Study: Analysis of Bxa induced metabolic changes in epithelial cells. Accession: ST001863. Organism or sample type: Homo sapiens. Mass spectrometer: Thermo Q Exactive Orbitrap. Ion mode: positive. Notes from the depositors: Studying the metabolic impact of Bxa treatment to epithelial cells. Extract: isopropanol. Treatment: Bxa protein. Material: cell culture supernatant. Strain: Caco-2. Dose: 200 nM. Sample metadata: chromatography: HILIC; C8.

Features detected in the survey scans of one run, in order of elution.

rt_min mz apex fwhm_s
1.90 195.088 2.8e4 3
1.90 232.191 2.6e4 2
1.90 306.264 2.6e4 2
1.90 352.306 2.5e4 2
1.90 324.123 2.2e4 2
1.90 484.191 2.2e4 1
1.90 175.148 2.2e4 3
1.90 128.107 2.1e4 2
1.90 302.269 2.0e4 3
1.90 568.333 2.0e4 2
1.90 272.222 1.7e4 2
1.90 335.280 1.7e4 1
1.91 192.102 1.8e5 2
1.91 217.107 1.7e5 7
1.91 155.047 1.3e5 2
1.91 257.136 1.1e5 1
1.91 235.118 9.8e4 4
1.91 242.212 8.9e4 2
1.91 584.474 8.1e4 2
1.91 353.048 6.6e4 2
1.91 201.233 5.5e4 2
1.91 98.984 5.1e4 2
1.91 173.201 4.6e4 2
1.91 279.093 4.2e4 2
1.91 200.164 4.2e4 2
1.91 557.446 3.6e4 5
1.91 444.333 3.4e4 2
1.91 184.170 3.2e4 3
1.91 100.112 3.0e4 4
1.91 178.086 2.9e4 4
1.91 128.143 2.8e4 2
1.91 212.165 2.8e4 2
1.91 127.015 2.7e4 2
1.91 252.144 2.7e4 5
1.91 173.081 2.4e4 8
1.91 399.028 2.4e4 2
1.91 232.170 2.2e4 2
1.91 218.154 1.8e4 2
1.91 199.046 1.9e4 9
1.92 369.352 2.1e4 13
1.93 194.070 1.9e4 10
1.93 196.067 1.8e4 10
1.94 232.044 5.8e4 10
1.94 344.228 2.1e4 18
1.94 313.546 1.8e4 10
1.94 628.500 5.3e4 6
1.94 718.059 3.3e4 10
1.94 107.070 2.4e4 12
1.95 158.027 1.2e5 8
1.95 556.442 1.1e5 6
1.95 364.552 4.4e4 9
1.95 445.056 4.0e4 9
1.95 208.162 3.9e4 11
1.95 73.065 3.9e4 10
1.95 131.107 6.4e4 10
1.95 216.085 5.9e4 21
1.95 229.141 5.7e4 10
1.95 286.274 3.1e4 12
1.95 417.556 3.0e4 9
1.95 260.165 2.8e4 9
1.95 71.037 2.2e4 10
1.96 600.469 1.5e5 4
1.96 551.062 1.3e5 9
1.96 263.184 1.2e5 10
1.96 149.931 1.1e5 2
1.96 147.931 1.0e5 2
1.96 188.958 7.7e4 2
1.96 190.957 6.5e4 2
1.96 339.049 5.9e4 9
1.96 672.526 5.7e4 4
1.96 341.045 2.8e4 8
1.96 311.549 2.3e4 9
1.96 312.547 2.2e4 8
1.96 608.060 2.0e4 9
1.96 658.511 1.7e5 4
1.96 710.071 4.5e4 10
1.96 418.554 3.4e4 9
1.96 89.060 1.7e4 17
1.96 394.049 1.7e4 8
1.97 553.059 1.6e5 9
1.97 712.069 1.0e5 10
1.97 365.551 4.9e4 9
1.97 289.293 4.7e4 11
1.97 419.553 3.6e4 10
1.97 447.053 3.4e4 9
1.97 363.554 2.3e4 8
1.97 604.066 1.8e4 8
1.98 554.058 1.6e5 10
1.98 644.495 9.5e4 6
1.98 359.335 3.2e4 10
1.98 141.000 2.9e4 9
1.98 473.554 2.3e4 8
1.98 732.547 1.7e4 12
1.98 552.560 1.7e4 7
1.98 503.052 6.0e4 10
1.98 392.316 3.5e4 11
1.98 549.065 2.2e4 10
1.98 716.553 2.1e4 5
1.98 557.053 2.1e4 9
1.99 605.064 6.9e4 10
